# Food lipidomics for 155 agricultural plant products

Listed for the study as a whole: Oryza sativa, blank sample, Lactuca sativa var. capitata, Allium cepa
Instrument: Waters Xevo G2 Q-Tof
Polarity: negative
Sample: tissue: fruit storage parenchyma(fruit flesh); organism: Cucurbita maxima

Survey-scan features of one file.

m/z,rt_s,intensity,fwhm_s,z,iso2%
794.551,280,6.2e2,5,-,-
755.569,280,2.0e2,1,-,-
195.814,281,4.9e2,2,-,-
672.470,281,4.2e2,6,-,-
777.566,281,3.6e2,1,-,-
992.658,281,2.2e2,2,-,-
148.050,281,1.9e2,2,-,-
822.553,281,5.1e2,3,-,-
883.561,281,4.5e2,4,-,-
182.835,281,2.1e2,4,-,-
847.572,281,4.5e2,2,-,-
767.423,281,2.9e2,2,-,-
169.873,282,3.3e2,2,-,-
845.565,282,2.7e2,1,-,-
137.007,282,2.4e2,2,-,-
817.567,282,5.9e2,2,-,-
848.586,282,4.0e2,2,-,-
991.656,282,2.5e2,3,-,-
806.577,282,6.3e2,6,-,-
485.282,282,2.6e2,3,-,-
814.563,283,4.1e2,8,1,-
951.491,283,2.1e2,3,-,-
884.568,283,1.9e2,4,-,-
142.882,283,2.6e2,5,-,-
812.536,283,2.6e2,2,-,-
696.473,283,3.2e2,2,-,-
796.557,283,2.9e2,3,-,-
160.841,283,2.9e2,7,-,-
144.882,284,3.9e2,2,-,-
847.583,284,3.2e2,2,-,-
320.721,284,2.8e2,3,-,-
714.504,284,4.3e2,3,-,-
767.414,284,3.6e2,3,-,-
146.879,284,2.1e2,1,-,-
856.553,284,4.8e2,2,-,-
716.521,284,2.0e2,2,-,-
697.476,285,5.6e2,2,-,-
822.578,285,4.2e2,2,-,-
940.504,285,3.1e2,2,-,-
824.555,285,2.2e2,4,-,-
796.539,285,2.1e2,3,-,-
880.512,285,2.9e2,3,-,-
872.560,285,2.0e2,2,-,-
742.559,285,3.7e2,2,-,-
698.483,285,2.0e2,3,-,-
841.573,286,3.4e2,2,-,-
789.408,286,2.7e2,2,-,-
150.066,286,2.1e2,3,-,-
854.512,286,3.3e2,2,-,-
322.710,286,3.0e2,3,-,-
767.429,287,3.4e2,2,-,-
144.879,287,3.3e2,2,-,-
928.637,288,5.0e2,3,-,-
794.539,288,2.9e2,3,1,-
107.026,288,2.0e2,2,-,-
187.860,288,1.9e2,2,-,-
866.618,289,2.8e2,5,-,-
485.278,289,2.2e2,1,-,-
769.554,289,5.8e2,1,-,-
789.392,289,2.6e2,2,-,-
219.844,289,6.5e2,3,-,-
697.496,289,5.4e2,1,-,-
847.574,289,3.1e2,2,-,-
673.484,289,2.2e2,3,-,-
842.601,289,2.2e2,4,-,-
109.036,290,4.9e2,4,-,-
142.880,290,3.8e2,2,-,-
661.508,290,2.2e2,2,-,-
324.714,290,2.0e2,4,-,-
219.839,290,4.8e2,2,-,-
130.041,290,2.1e2,3,-,-
715.518,290,2.0e2,2,-,-
856.524,290,2.7e2,2,-,-
139.005,290,2.3e2,1,-,-
829.578,291,6.4e2,1,-,-
160.843,291,4.6e2,3,-,-
123.055,291,4.2e2,3,-,-
221.838,291,3.4e2,1,-,-
255.825,291,2.7e2,2,-,-
199.803,291,5.7e2,6,-,-
197.806,291,6.6e2,2,-,-
842.605,291,4.9e2,1,-,-
812.540,291,2.0e2,3,-,-
106.039,291,1.8e2,1,-,-
806.589,291,1.8e2,3,-,-
821.548,292,5.0e2,2,-,-
844.591,292,3.6e2,1,-,-
144.878,292,3.2e2,2,-,-
110.037,292,1.9e2,3,-,-
789.401,292,3.5e2,3,-,-
769.428,292,2.3e2,2,-,-
841.582,292,6.4e2,6,-,-
219.847,292,6.3e2,1,-,-
745.553,292,4.4e2,3,-,-
696.471,292,3.5e2,3,-,-
134.039,292,3.1e2,2,-,-
142.881,292,2.4e2,3,-,-
148.052,292,2.0e2,2,-,-
794.542,292,2.9e2,3,-,-
908.554,292,1.9e2,3,-,-
796.549,293,3.0e2,3,-,-
261.892,293,2.2e2,2,-,-
182.836,293,2.5e2,2,-,-
826.567,293,3.6e2,1,-,-
818.540,293,3.1e2,2,-,-
814.560,293,2.3e2,3,-,-
832.602,293,6.2e2,2,-,-
320.718,293,4.7e2,3,-,-
745.565,293,4.5e2,2,-,-
139.007,293,2.2e2,2,-,-
144.880,294,4.4e2,3,-,-
812.551,294,2.2e2,1,-,-
800.555,294,4.9e2,4,-,-
137.011,294,2.1e2,2,-,-
142.885,294,2.1e2,2,-,-
935.501,294,2.1e2,3,-,-
831.598,295,2.8e2,3,-,-
732.452,295,2.1e2,2,-,-
695.467,295,5.6e2,5,-,-
831.583,295,4.4e2,2,-,-
715.515,295,2.4e2,2,-,-
182.833,295,2.6e2,3,-,-
792.526,295,2.5e2,1,-,-
767.433,295,2.0e2,3,-,-
870.609,295,1.8e2,2,-,-
693.452,296,6.8e2,2,-,-
148.051,296,2.4e2,3,-,-
322.713,296,6.8e2,4,-,-
199.806,296,5.9e2,3,-,-
257.818,296,3.6e2,2,-,-
932.482,296,2.6e2,2,-,-
769.424,296,2.5e2,2,-,-
696.456,296,2.2e2,3,-,-
826.565,296,3.5e2,2,-,-
822.568,296,3.5e2,2,-,-
846.587,296,3.4e2,3,-,-
812.585,296,3.4e2,1,-,-
820.554,296,2.4e2,2,-,-
698.482,296,1.8e2,3,-,-
828.569,297,5.2e2,3,1,-
137.007,297,2.0e2,2,-,-
697.483,297,5.3e2,4,-,-
823.593,297,1.9e2,3,-,-
716.523,297,1.8e2,1,-,-
859.642,297,2.8e2,2,-,-
255.820,297,2.5e2,1,-,-
880.538,297,2.0e2,4,-,-
834.608,298,6.6e2,2,-,-
884.574,298,2.7e2,5,-,-
122.037,298,2.9e2,2,-,-
694.457,298,4.6e2,7,-,-
767.560,298,4.6e2,2,-,-
790.401,298,2.7e2,3,-,-
858.609,298,2.6e2,2,-,-
672.462,298,4.6e2,5,-,-
770.583,299,2.1e2,2,-,-
821.577,299,2.8e2,2,-,-
187.942,299,2.5e2,2,-,-
148.050,299,3.1e2,2,-,-
806.589,299,2.2e2,2,-,-
834.600,299,5.9e2,3,-,-
856.550,299,4.2e2,2,-,-
884.561,299,3.4e2,4,-,-
714.515,299,2.0e2,3,-,-
849.609,299,1.9e2,3,-,-
793.561,300,4.8e2,5,-,-
144.879,300,4.7e2,2,-,-
673.484,300,2.6e2,2,-,-
694.448,300,5.0e2,2,-,-
938.554,300,1.9e2,4,-,-
137.010,301,2.8e2,2,-,-
219.844,301,5.6e2,3,-,-
199.806,301,5.0e2,2,-,-
801.567,301,3.4e2,2,-,-
814.548,301,2.2e2,2,-,-
802.565,301,4.8e2,3,-,-
320.715,301,2.4e2,1,-,-
876.662,301,2.9e2,1,-,-
767.568,301,2.8e2,1,-,-
953.523,301,2.7e2,3,-,-
142.882,302,4.4e2,2,-,-
850.572,302,2.2e2,1,-,-
698.483,302,2.1e2,2,-,-
926.636,302,6.1e2,3,-,-
231.928,302,3.6e2,2,-,-
820.571,302,3.5e2,2,-,-
826.559,302,3.3e2,4,-,-
855.563,302,2.8e2,3,-,-
789.412,302,2.3e2,2,-,-
182.838,302,2.1e2,2,-,-
816.578,302,2.0e2,1,-,-
867.633,302,6.2e2,2,-,-
842.589,302,6.0e2,3,-,-
127.049,302,3.4e2,2,-,-
769.452,302,2.3e2,3,-,-
814.574,302,2.0e2,2,-,-
136.051,302,1.9e2,2,-,-
124.054,302,5.8e2,2,-,-
782.565,302,4.8e2,3,-,-
714.508,302,2.0e2,3,-,-
927.631,303,5.1e2,4,-,-
767.410,303,4.5e2,3,-,-
199.801,303,6.9e2,5,-,-
124.048,303,1.9e2,3,-,-
160.842,303,3.5e2,7,-,-
672.480,304,3.9e2,2,-,-
695.469,304,6.5e2,4,-,-
953.536,304,3.6e2,2,-,-
794.543,304,3.3e2,2,-,-
841.587,304,4.3e2,3,-,-
858.616,304,2.3e2,2,-,-
843.607,305,3.8e2,2,-,-
801.549,305,3.5e2,1,-,-
324.718,305,1.8e2,2,-,-
826.577,305,3.1e2,2,-,-
831.610,305,2.5e2,4,-,-
697.483,305,5.4e2,3,-,-
800.539,305,3.0e2,3,-,-
221.842,305,3.9e2,1,-,-
828.587,305,3.5e2,2,-,-
846.606,305,2.4e2,2,1,-
110.037,305,2.3e2,2,-,-
789.406,306,4.6e2,1,-,-
855.600,306,4.2e2,3,-,-
804.574,306,4.0e2,1,-,-
805.580,306,3.5e2,5,-,-
123.056,306,2.3e2,2,-,-
803.563,306,4.7e2,3,-,-
769.433,306,1.8e2,2,-,-
840.569,306,6.9e2,6,-,-
819.552,306,4.2e2,3,-,-
800.553,306,4.2e2,3,-,-
162.840,306,3.7e2,6,-,-
843.585,306,3.5e2,1,-,-
732.442,306,3.1e2,3,-,-
791.417,306,3.0e2,7,-,-
844.606,306,2.4e2,3,-,-
856.608,306,2.4e2,3,-,-
696.473,306,2.3e2,3,-,-
257.821,306,2.0e2,4,-,-
694.455,307,7.0e2,3,-,-
829.595,307,3.6e2,4,-,-
841.570,307,6.0e2,1,-,-
801.540,307,2.2e2,2,-,-
601.534,307,6.3e2,3,-,-
789.401,307,2.9e2,3,-,-
858.631,307,2.7e2,2,-,-
804.571,308,4.8e2,3,-,-
843.601,308,4.5e2,3,-,-
106.043,308,2.9e2,2,-,-
754.435,308,2.6e2,1,-,-
485.280,308,2.4e2,3,-,-
832.608,308,5.3e2,6,-,-
216.909,308,2.4e2,2,-,-
602.533,308,2.3e2,3,-,-
802.563,308,6.1e2,7,-,-
854.604,308,6.1e2,6,-,-
672.466,309,4.8e2,4,-,-
826.541,309,4.4e2,2,-,-
142.882,309,4.3e2,1,-,-
824.539,309,1.8e2,2,-,-
805.591,309,1.8e2,3,-,-
322.715,309,3.4e2,4,-,-
106.040,309,2.6e2,4,-,-
121.036,309,2.0e2,3,-,-
137.007,310,4.2e2,5,-,-
841.577,310,3.6e2,2,-,-
767.416,310,2.7e2,2,-,-
803.578,310,2.5e2,2,-,-
144.880,310,5.2e2,2,-,-
219.847,310,4.8e2,6,-,-
843.589,310,4.8e2,6,-,-
792.523,310,3.1e2,2,-,-
162.841,310,3.5e2,5,-,-
221.842,311,3.5e2,4,-,-
694.459,311,2.9e2,3,-,-
857.643,311,2.9e2,2,-,-
975.551,312,3.2e2,3,-,-
1031.542,312,2.5e2,4,-,-
182.836,312,2.4e2,12,-,-
927.515,312,6.5e2,3,-,-
989.512,312,4.6e2,5,-,-
951.542,312,2.7e2,6,-,-
485.288,312,2.1e2,7,-,-
1006.567,313,2.8e2,7,-,-
894.565,313,2.0e2,7,-,-
975.567,313,5.6e2,6,-,-
1032.548,313,2.7e2,5,-,-
999.555,313,1.9e2,5,-,-
987.563,314,4.6e2,4,-,-
902.695,314,2.8e2,5,-,-
956.670,315,6.7e2,7,1,-
109.043,315,5.6e2,6,-,-
1515.153,315,4.6e2,5,-,-
918.701,315,4.1e2,6,-,-
932.696,317,3.4e2,6,-,-
697.464,317,2.0e2,6,-,-
182.839,318,3.1e2,5,-,-
322.716,318,3.0e2,6,-,-
826.555,318,2.0e2,5,-,-
673.478,318,2.4e2,4,-,-
942.672,318,4.5e2,1,-,-
805.594,318,2.0e2,4,-,-
324.711,319,2.4e2,5,-,-
843.656,319,5.1e2,1,-,-
698.487,319,4.1e2,2,-,-
694.458,319,4.6e2,3,-,-
672.471,319,4.5e2,7,-,-
801.554,319,3.4e2,2,-,-
828.584,319,1.9e2,5,-,-
941.548,320,2.6e2,2,-,-
939.552,320,6.8e2,4,-,-
694.445,320,5.3e2,3,-,-
199.808,320,4.5e2,1,-,-
767.425,320,3.8e2,2,-,-
800.554,320,3.4e2,4,-,-
160.841,320,3.6e2,3,-,-
790.400,320,2.3e2,3,-,-
768.415,320,2.0e2,2,-,-
699.498,320,2.3e2,1,-,-
124.050,320,2.1e2,3,-,-
826.562,321,2.9e2,2,-,-
485.292,321,2.2e2,4,-,-
828.578,321,1.9e2,1,-,-
789.408,321,3.2e2,4,-,-
201.804,321,2.1e2,2,-,-
695.469,322,6.3e2,4,1,-
142.887,322,3.3e2,2,-,-
122.034,322,2.0e2,3,-,-
772.585,322,4.0e2,5,-,-
322.718,322,3.5e2,2,-,-
857.611,322,4.2e2,3,-,-
940.550,322,3.2e2,3,-,-
182.835,322,2.4e2,5,-,-
953.549,323,5.8e2,1,-,-
148.052,323,2.4e2,4,-,-
832.620,323,2.0e2,2,-,-
144.881,323,6.5e2,1,-,-
872.685,323,5.1e2,1,-,-
162.841,323,3.9e2,2,-,-
843.598,323,3.5e2,3,-,-
123.055,323,2.8e2,2,-,-
768.417,323,2.7e2,3,-,-
828.588,323,1.9e2,2,-,-
106.040,323,3.2e2,3,-,-
856.624,324,6.4e2,3,-,-
199.806,324,6.1e2,5,-,-
732.450,324,1.9e2,2,-,-
824.670,324,5.6e2,4,-,-
840.573,324,3.0e2,4,-,-
938.664,324,2.8e2,1,-,-
772.598,324,2.8e2,3,-,-
974.724,324,2.6e2,5,-,-
880.655,324,1.9e2,2,-,-
790.416,324,4.2e2,1,-,-
793.435,324,3.2e2,3,-,-
682.604,324,3.4e2,2,-,-
803.582,324,2.8e2,2,-,-
784.589,324,2.0e2,2,-,-
695.469,325,6.3e2,5,-,-
924.643,325,3.2e2,3,-,-
699.589,325,1.9e2,2,-,-
828.562,325,1.8e2,3,-,-
692.445,325,6.6e2,4,-,-
802.567,325,5.7e2,5,-,-
144.878,325,3.3e2,2,-,-
702.596,325,3.0e2,3,1,-
123.058,325,2.4e2,3,-,-
937.544,325,5.5e2,2,-,-
124.046,325,3.0e2,2,-,-
804.579,325,1.8e2,2,-,-
840.589,325,4.9e2,2,-,-
789.408,325,2.7e2,4,-,-
182.839,325,2.7e2,1,-,-
841.593,326,4.5e2,2,-,-
872.669,326,3.4e2,3,-,-
756.447,326,2.9e2,3,-,-
672.462,326,2.9e2,2,-,-
142.883,326,2.3e2,2,-,-
795.595,326,4.5e2,7,-,-
162.839,326,4.2e2,4,-,-
975.728,326,4.1e2,3,-,-
673.487,326,2.2e2,2,-,-
923.636,326,5.4e2,5,-,-
697.483,326,4.0e2,2,-,-
696.465,326,3.2e2,2,-,-
832.623,326,2.1e2,5,-,-
194.081,326,1.9e2,3,-,-
830.608,327,5.2e2,2,1,-
144.881,327,4.1e2,3,-,-
888.669,327,3.0e2,2,-,-
930.542,327,2.3e2,1,-,-
871.604,327,1.9e2,2,-,-
844.593,327,4.1e2,1,-,-
940.547,327,4.0e2,2,-,-
187.939,327,2.8e2,3,-,-
812.607,328,5.9e2,5,-,-
937.535,328,5.0e2,3,-,-
322.713,328,2.6e2,2,-,-
841.565,328,1.9e2,2,-,-
